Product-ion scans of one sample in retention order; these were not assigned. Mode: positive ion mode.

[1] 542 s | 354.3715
S [above 30% of base peak] at m/z 354.371 / 184.073 / 264.266.
M [10-30%] at m/z 125.000 / 185.075 / 184.036.
W [below 10%] at m/z 265.272 / 264.223 / 98.982 / 135.120 / 102.093 / 130.112 / 211.143 / 108.082 / 121.089 / 256.270 / 299.175 / 149.136 / 164.145 / 97.105 / 107.087 / 139.117 / 229.256 / 219.173 / 276.198.

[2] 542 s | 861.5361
S [above 30% of base peak] at m/z 725.554 / 666.480 / 542.488 / 667.473 / 726.567.
M [10-30%] at m/z 146.982 / 543.500 / 195.097 / 668.495 / 666.343 / 727.571.
W [below 10%] at m/z 265.137 / 542.417 / 808.550 / 211.084 / 727.539 / 146.957 / 567.373 / 293.149 / 542.322 / 544.504 / 393.232 / 421.236 / 449.257 / 858.416 / 226.955 / 480.269 / 333.206 / 266.160 / 321.166 / 143.076 / 347.207 / 225.116 / 293.188 / 506.357 / 667.377.

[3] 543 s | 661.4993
S [above 30% of base peak] at m/z 661.500.
M [10-30%] at m/z 225.109 / 517.385 / 459.380 / 211.094.
W [below 10%] at m/z 473.398 / 518.386 / 503.370 / 265.139 / 460.383 / 659.489 / 531.397 / 545.419 / 239.123 / 504.374 / 226.112 / 474.398 / 445.366 / 519.391 / 221.115 / 532.404 / 253.140 / 212.098 / 235.134 / 266.144 / 379.250 / 333.240 / 431.352 / 517.245 / 461.387 / 203.130 / 546.421 / 125.096 / 209.116 / 127.112 / 349.231.

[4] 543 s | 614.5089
S [above 30% of base peak] at m/z 614.514.
M [10-30%] at m/z 333.236 / 323.220 / 351.256.
W [below 10%] at m/z 283.263 / 334.241 / 349.229 / 284.260 / 558.488 / 544.259 / 337.229 / 264.273 / 347.199 / 305.203 / 284.203 / 216.926 / 247.130 / 611.447 / 122.100 / 335.231 / 169.009 / 421.193 / 560.233 / 333.159 / 350.235 / 545.218 / 612.511 / 219.221 / 209.099 / 331.232 / 466.571 / 111.098 / 175.078 / 225.087 / 384.340 / 320.190.

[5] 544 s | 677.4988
S [above 30% of base peak] at m/z 675.508 / 677.508 / 237.110.
M [10-30%] at m/z 209.114 / 674.511 / 251.128 / 381.228 / 223.094 / 333.247 / 184.074 / 675.392 / 235.129 / 349.229 / 379.252 / 421.228 / 265.145 / 295.157.
W [below 10%] at m/z 221.117 / 225.116 / 193.078 / 247.079 / 558.483 / 200.954 / 519.395 / 364.218 / 279.118 / 365.228 / 367.196 / 519.348 / 195.099 / 216.928 / 544.264 / 350.235 / 351.251 / 534.376 / 221.091.

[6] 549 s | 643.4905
S [above 30% of base peak] at m/z 643.485 / 351.251.
M [10-30%] at m/z 641.470 / 349.230 / 352.251.
W [below 10%] at m/z 333.241 / 641.398 / 363.238 / 347.221 / 351.180 / 211.090 / 137.132 / 209.077 / 193.083 / 578.485 / 353.231 / 640.465 / 331.221 / 576.449 / 632.493 / 225.107 / 262.226 / 263.165 / 378.252 / 324.260 / 361.237 / 517.372 / 318.198 / 216.916 / 390.210 / 445.334 / 353.269 / 261.134 / 283.252 / 301.104 / 510.212.

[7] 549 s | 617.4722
S [above 30% of base peak] at m/z 617.469 / 615.459.
M [10-30%] at m/z 363.248 / 546.481 / 614.499 / 209.115 / 547.477 / 615.395 / 349.208 / 305.208 / 327.224 / 321.209.
W [below 10%] at m/z 351.240 / 221.112 / 222.115 / 421.218 / 539.998 / 195.102 / 323.217 / 306.219 / 364.248 / 235.140 / 263.130 / 352.212 / 560.268 / 95.072 / 546.382 / 180.138 / 307.236 / 325.207 / 144.106 / 560.129 / 323.166 / 322.195 / 365.234 / 494.298.

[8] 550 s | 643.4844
S [above 30% of base peak] at m/z 643.486 / 351.244.
M [10-30%] at m/z 333.237 / 641.471 / 349.229 / 363.246.
W [below 10%] at m/z 350.233 / 347.218 / 275.125 / 363.203 / 352.251 / 209.117 / 225.111 / 334.247 / 349.177 / 335.254 / 364.248 / 345.199 / 612.470 / 235.126 / 613.464 / 209.090 / 333.188 / 334.220 / 351.176 / 263.165 / 576.489 / 221.117 / 615.465 / 379.244 / 234.082 / 380.253 / 329.184 / 475.362 / 264.164 / 207.142.

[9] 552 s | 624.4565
S [above 30% of base peak] at m/z 622.028 / 624.457.
M [10-30%] at m/z 540.005 / 314.203.
W [below 10%] at m/z 342.203 / 621.488 / 621.926 / 413.975 / 343.211 / 477.987 / 455.995 / 393.969 / 558.023 / 327.220 / 209.116 / 622.483 / 351.951 / 622.410 / 540.994 / 622.451 / 476.001 / 331.940 / 395.953 / 433.986 / 95.090 / 478.967 / 264.268 / 457.985.

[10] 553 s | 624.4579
S [above 30% of base peak] at m/z 622.025 / 624.459.
M [10-30%] at m/z 540.010 / 558.010 / 239.118 / 314.206 / 342.215.
W [below 10%] at m/z 307.232 / 475.998 / 315.204 / 477.977 / 331.956 / 343.213 / 289.221 / 622.190 / 327.934 / 541.017 / 109.092 / 250.148 / 291.999 / 455.976 / 314.146 / 393.967 / 165.115 / 293.178 / 308.239 / 622.514 / 341.211 / 559.012.

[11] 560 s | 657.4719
S [above 30% of base peak] at m/z 275.125 / 235.131.
M [10-30%] at m/z 345.204 / 225.111 / 379.243 / 643.482 / 189.084 / 251.121 / 276.128 / 333.239 / 221.114.
W [below 10%] at m/z 503.366 / 349.234 / 209.112 / 329.207 / 207.136 / 211.096 / 351.246 / 655.479 / 263.134 / 346.205 / 193.119 / 237.113 / 347.213 / 517.369 / 361.229 / 589.484 / 654.453 / 473.401 / 249.151 / 225.061 / 265.134 / 263.160 / 375.243 / 377.235 / 236.134.

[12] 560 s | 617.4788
S [above 30% of base peak] at m/z 617.472 / 321.237.
M [10-30%] at m/z 615.463 / 560.493 / 321.205 / 349.235 / 614.493.
W [below 10%] at m/z 323.218 / 333.194 / 333.233 / 322.216 / 347.220 / 363.247 / 303.229 / 351.260 / 335.217 / 561.505 / 322.246 / 393.267 / 307.229 / 260.241 / 235.129 / 226.951 / 331.226 / 209.116 / 216.919 / 337.236 / 477.989 / 332.249 / 548.492 / 332.217 / 334.199 / 548.526 / 154.136 / 235.173 / 548.432.

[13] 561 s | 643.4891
S [above 30% of base peak] at m/z 643.487 / 351.249.
M [10-30%] at m/z 347.216 / 349.234 / 333.237.
W [below 10%] at m/z 363.248 / 209.112 / 352.254 / 350.237 / 334.240 / 348.219 / 364.251 / 641.475 / 248.140 / 361.236 / 543.400 / 333.195 / 235.127 / 291.148 / 335.246 / 641.533 / 457.370 / 249.143 / 195.103 / 221.112 / 352.217 / 260.227 / 233.150 / 353.219 / 544.410 / 221.093.

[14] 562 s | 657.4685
S [above 30% of base peak] at m/z 275.122.
M [10-30%] at m/z 221.114 / 345.199 / 276.130 / 251.126 / 235.130 / 349.235 / 379.243 / 655.488 / 225.111 / 209.119 / 657.477.
W [below 10%] at m/z 629.484 / 643.488 / 333.242 / 237.112 / 351.243 / 589.478 / 189.088 / 361.235 / 347.223 / 265.136 / 597.458 / 590.468 / 503.356 / 377.228 / 211.088 / 315.203 / 473.406 / 279.151 / 307.231 / 365.212 / 195.102 / 264.269 / 335.245 / 654.419.

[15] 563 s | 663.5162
S [above 30% of base peak] at m/z 209.114 / 235.129.
M [10-30%] at m/z 661.501 / 351.247 / 221.113 / 333.238 / 237.111 / 237.145 / 335.254 / 210.117.
W [below 10%] at m/z 251.125 / 236.132 / 249.145 / 225.108 / 263.159 / 223.128 / 195.096 / 379.241 / 352.250 / 334.239 / 349.234 / 211.093 / 353.258 / 222.117 / 629.478 / 239.119 / 193.120 / 251.158 / 503.373 / 207.135 / 265.138 / 517.382 / 191.142 / 630.485 / 305.246 / 336.255.

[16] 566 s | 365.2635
S [above 30% of base peak] at m/z 365.264.
M [10-30%] at m/z 363.251.
W [below 10%] at m/z 306.232 / 363.146 / 176.084.

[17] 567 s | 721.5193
S [above 30% of base peak] at m/z 237.143 / 209.113 / 409.254.
M [10-30%] at m/z 235.131 / 221.115 / 542.488 / 410.259.
W [below 10%] at m/z 295.150 / 238.144 / 339.175 / 279.155 / 666.481 / 721.518 / 309.165 / 411.262 / 236.130 / 335.257 / 379.240 / 296.158 / 586.518 / 293.127 / 263.164 / 377.235 / 621.435 / 237.075 / 210.116 / 146.979 / 207.101 / 421.232 / 221.075 / 340.186 / 589.414 / 719.539 / 249.142 / 253.145 / 718.529.

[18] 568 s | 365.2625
S [above 30% of base peak] at m/z 365.263.
M [10-30%] at m/z 363.252 / 270.187.
W [below 10%] at m/z 158.959 / 298.194 / 311.199.

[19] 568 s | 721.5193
S [above 30% of base peak] at m/z 237.145 / 209.115 / 409.253.
M [10-30%] at m/z 221.116 / 542.490 / 235.128 / 295.153 / 238.146 / 279.157 / 339.173 / 586.526 / 410.261.
W [below 10%] at m/z 666.481 / 236.133 / 379.246 / 210.117 / 542.431 / 309.165 / 263.166 / 253.135 / 146.978 / 411.264 / 621.431 / 335.257 / 221.083 / 333.232 / 421.233 / 587.450 / 249.154 / 377.217 / 587.522 / 237.078 / 222.117 / 535.389 / 586.456 / 718.559.

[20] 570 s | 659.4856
S [above 30% of base peak] at m/z 221.113 / 277.141 / 659.492 / 235.127 / 291.153 / 209.112 / 351.248 / 333.241 / 377.228.
M [10-30%] at m/z 629.480 / 657.504 / 379.251 / 233.151 / 249.148 / 239.127 / 237.140 / 263.151 / 335.254 / 225.110 / 239.101 / 378.228 / 305.177 / 589.449 / 349.216 / 319.172 / 656.488 / 347.218 / 349.237 / 179.104 / 251.120 / 361.238 / 630.503 / 431.275 / 212.103.
W [below 10%] at m/z 177.125 / 211.101.

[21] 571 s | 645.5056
S [above 30% of base peak] at m/z 645.504 / 363.248 / 209.114 / 643.488.
M [10-30%] at m/z 364.253 / 263.159.
W [below 10%] at m/z 351.246 / 349.238 / 210.117 / 365.253 / 643.378 / 331.225 / 264.267 / 333.244 / 350.240 / 361.223 / 615.459 / 352.247.

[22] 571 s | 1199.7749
S [above 30% of base peak] at m/z 1199.781.
W [below 10%] at m/z 1197.776 / 676.371 / 730.305 / 577.386 / 294.944.

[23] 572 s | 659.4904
S [above 30% of base peak] at m/z 221.116 / 659.496 / 235.128 / 209.115 / 657.511 / 351.248.
M [10-30%] at m/z 233.148 / 365.264 / 277.144 / 629.490 / 263.125 / 377.219 / 349.235 / 249.152 / 291.153 / 379.239 / 251.125 / 247.167 / 183.064 / 209.078 / 263.155 / 264.261 / 333.221.
W [below 10%] at m/z 222.119 / 225.101 / 656.480 / 363.219 / 335.261 / 195.097 / 473.373 / 319.187 / 235.067 / 195.066 / 275.130 / 247.126 / 350.216.

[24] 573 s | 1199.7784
S [above 30% of base peak] at m/z 1199.779.
M [10-30%] at m/z 1197.760.
W [below 10%] at m/z 725.545 / 226.947 / 808.592 / 389.183 / 146.957 / 560.271 / 782.530 / 221.119.

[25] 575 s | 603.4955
S [above 30% of base peak] at m/z 601.480 / 603.492 / 333.238.
M [10-30%] at m/z 319.219 / 334.218.
W [below 10%] at m/z 334.242 / 321.237 / 320.229 / 335.249 / 556.464 / 264.268 / 600.454 / 588.502 / 600.509 / 322.246 / 322.204 / 574.473.

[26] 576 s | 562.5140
S [above 30% of base peak] at m/z 562.508 / 560.497.
M [10-30%] at m/z 560.265 / 264.269 / 277.172 / 560.399 / 322.243 / 559.452.
W [below 10%] at m/z 559.491 / 494.302 / 203.052 / 280.264 / 494.272 / 241.054 / 323.232 / 125.105 / 282.296 / 301.214 / 226.949.

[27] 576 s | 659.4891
S [above 30% of base peak] at m/z 659.495 / 221.114 / 657.482 / 377.229.
M [10-30%] at m/z 247.167 / 235.129 / 209.111 / 333.245 / 237.114 / 601.470 / 223.132 / 349.234 / 315.195 / 379.231 / 365.247 / 589.467 / 351.242 / 376.251 / 233.150 / 226.953 / 195.101 / 251.121 / 656.477.
W [below 10%] at m/z 345.202 / 379.255 / 393.270 / 263.156 / 431.251 / 209.070 / 319.192 / 169.049 / 249.158 / 378.255 / 263.117 / 195.065 / 394.267.

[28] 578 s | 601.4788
S [above 30% of base peak] at m/z 601.477 / 319.224 / 333.241.
M [10-30%] at m/z 320.227.
W [below 10%] at m/z 334.245 / 599.480 / 335.244 / 321.240 / 307.197 / 200.948 / 327.237 / 331.208 / 305.204 / 599.417 / 599.366 / 557.473 / 322.235 / 556.450 / 317.214 / 190.918 / 323.205 / 598.497 / 294.130 / 418.339 / 404.359 / 245.266 / 560.472 / 479.242 / 141.073 / 320.181 / 329.194 / 121.094 / 556.400 / 557.415 / 158.956 / 237.267.

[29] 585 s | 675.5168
S [above 30% of base peak] at m/z 675.518 / 393.261.
M [10-30%] at m/z 673.628 / 672.624 / 317.242 / 221.116 / 617.508 / 672.560 / 235.135 / 618.509.
W [below 10%] at m/z 329.211 / 361.237 / 394.262 / 673.517 / 200.954 / 279.161 / 673.441 / 209.116 / 226.954 / 615.511 / 421.223 / 643.482 / 363.244 / 617.449 / 617.405 / 318.247 / 644.494 / 333.240 / 618.395 / 330.200 / 270.980 / 319.245 / 539.438 / 293.189 / 379.268 / 394.215.

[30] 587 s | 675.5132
S [above 30% of base peak] at m/z 393.259 / 672.631 / 673.625 / 617.504 / 615.493 / 317.240 / 200.954.
M [10-30%] at m/z 394.258 / 333.237 / 618.487 / 616.490 / 209.114 / 673.483 / 226.947 / 329.205 / 335.253 / 235.129 / 279.163 / 422.240 / 618.531 / 672.455 / 643.496 / 200.928 / 216.924.
W [below 10%] at m/z 251.127 / 393.187 / 337.226 / 135.002 / 421.220 / 619.502 / 363.252 / 221.120 / 318.250 / 351.253 / 560.481 / 181.077.

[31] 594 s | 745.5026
S [above 30% of base peak] at m/z 685.430 / 686.430 / 184.074.
M [10-30%] at m/z 200.953 / 687.421.
W [below 10%] at m/z 743.542 / 336.927 / 617.519 / 544.258 / 743.635 / 327.217 / 124.997 / 551.347 / 377.282 / 494.282 / 617.480 / 241.114 / 221.063 / 226.937 / 687.620 / 673.653.

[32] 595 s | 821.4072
S [above 30% of base peak] at m/z 685.434 / 686.435.
M [10-30%] at m/z 421.228.
W [below 10%] at m/z 687.436 / 422.235 / 157.084 / 321.138 / 226.952 / 617.521 / 703.435 / 687.366 / 422.173 / 216.919 / 686.279 / 436.266 / 321.112 / 435.267 / 753.617 / 158.092 / 158.957.

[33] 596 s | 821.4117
S [above 30% of base peak] at m/z 421.232 / 685.433 / 686.432.
M [10-30%] at m/z 422.231 / 687.441 / 157.083 / 226.950 / 216.925 / 685.348.
W [below 10%] at m/z 158.959 / 435.270 / 321.122 / 351.252 / 685.286 / 421.138 / 153.133 / 752.544 / 423.245 / 638.603 / 282.278 / 184.887 / 270.970 / 638.562 / 321.147 / 352.893 / 264.265 / 336.239 / 542.217 / 615.503 / 349.243 / 311.210 / 751.593 / 158.083 / 221.056 / 749.537 / 265.150.

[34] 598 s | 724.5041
S [above 30% of base peak] at m/z 685.434 / 686.438.
M [10-30%] at m/z 588.530.
W [below 10%] at m/z 589.537 / 542.490 / 687.442 / 666.473.

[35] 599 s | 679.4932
S [above 30% of base peak] at m/z 319.259 / 679.490.
M [10-30%] at m/z 676.524 / 320.260 / 495.260.
W [below 10%] at m/z 397.233 / 676.573 / 200.949 / 677.620 / 677.520 / 317.239 / 320.223 / 551.322 / 321.136 / 421.234 / 675.497 / 333.247 / 226.956 / 329.206 / 557.462 / 321.272 / 176.074 / 327.232 / 330.215 / 308.207 / 615.508 / 421.199 / 607.395 / 307.224 / 614.530 / 544.273 / 111.119 / 676.297 / 135.006 / 158.956 / 118.978.

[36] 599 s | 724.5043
S [above 30% of base peak] at m/z 685.433 / 686.439.
M [10-30%] at m/z 588.528.
W [below 10%] at m/z 542.488 / 589.535 / 687.442 / 666.477 / 543.494 / 146.982.

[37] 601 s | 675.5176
S [above 30% of base peak] at m/z 675.520.
M [10-30%] at m/z 393.258 / 673.523 / 200.951 / 672.639 / 158.965 / 319.260 / 327.217 / 325.211 / 672.582.
W [below 10%] at m/z 329.209 / 673.587 / 673.648 / 321.146 / 361.222 / 643.495 / 643.429 / 421.228 / 135.004 / 307.219 / 333.238 / 328.222 / 336.915 / 644.493 / 226.955 / 606.529 / 319.187 / 209.119 / 479.314 / 673.314 / 393.209 / 656.618 / 465.256 / 206.906 / 196.148 / 207.130.

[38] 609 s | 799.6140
S [above 30% of base peak] at m/z 211.094.
M [10-30%] at m/z 505.353 / 212.100.
W [below 10%] at m/z 317.245 / 226.953 / 506.354 / 318.256 / 264.255 / 465.228 / 602.519 / 184.073 / 208.068 / 213.112 / 200.959.

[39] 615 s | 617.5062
S [above 30% of base peak] at m/z 617.507 / 333.237 / 264.268 / 590.510.
M [10-30%] at m/z 216.926 / 615.510 / 558.475 / 588.497 / 334.244 / 226.950 / 275.200 / 339.240.
W [below 10%] at m/z 307.222 / 432.376 / 282.279 / 218.914 / 333.156 / 421.236 / 331.224 / 402.350 / 265.266 / 343.218 / 588.424 / 557.472 / 446.397 / 591.530 / 135.000 / 335.235 / 421.203 / 104.102 / 365.266 / 424.246 / 213.006 / 374.387 / 526.488 / 540.475.

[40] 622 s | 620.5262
S [above 30% of base peak] at m/z 264.266 / 540.006 / 620.526 / 226.952 / 558.477 / 617.521 / 265.275 / 455.991 / 226.930 / 539.963 / 618.532 / 477.989 / 339.263 / 418.354 / 393.962 / 541.000 / 588.499.
M [10-30%] at m/z 253.104 / 589.501 / 558.000 / 334.236 / 590.499 / 158.967 / 216.930 / 413.983 / 570.485 / 333.249 / 306.238 / 418.315 / 477.946 / 457.996 / 282.294 / 591.506 / 249.102 / 183.098 / 380.302.

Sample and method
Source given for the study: animalia
Mass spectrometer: maXis
Preparation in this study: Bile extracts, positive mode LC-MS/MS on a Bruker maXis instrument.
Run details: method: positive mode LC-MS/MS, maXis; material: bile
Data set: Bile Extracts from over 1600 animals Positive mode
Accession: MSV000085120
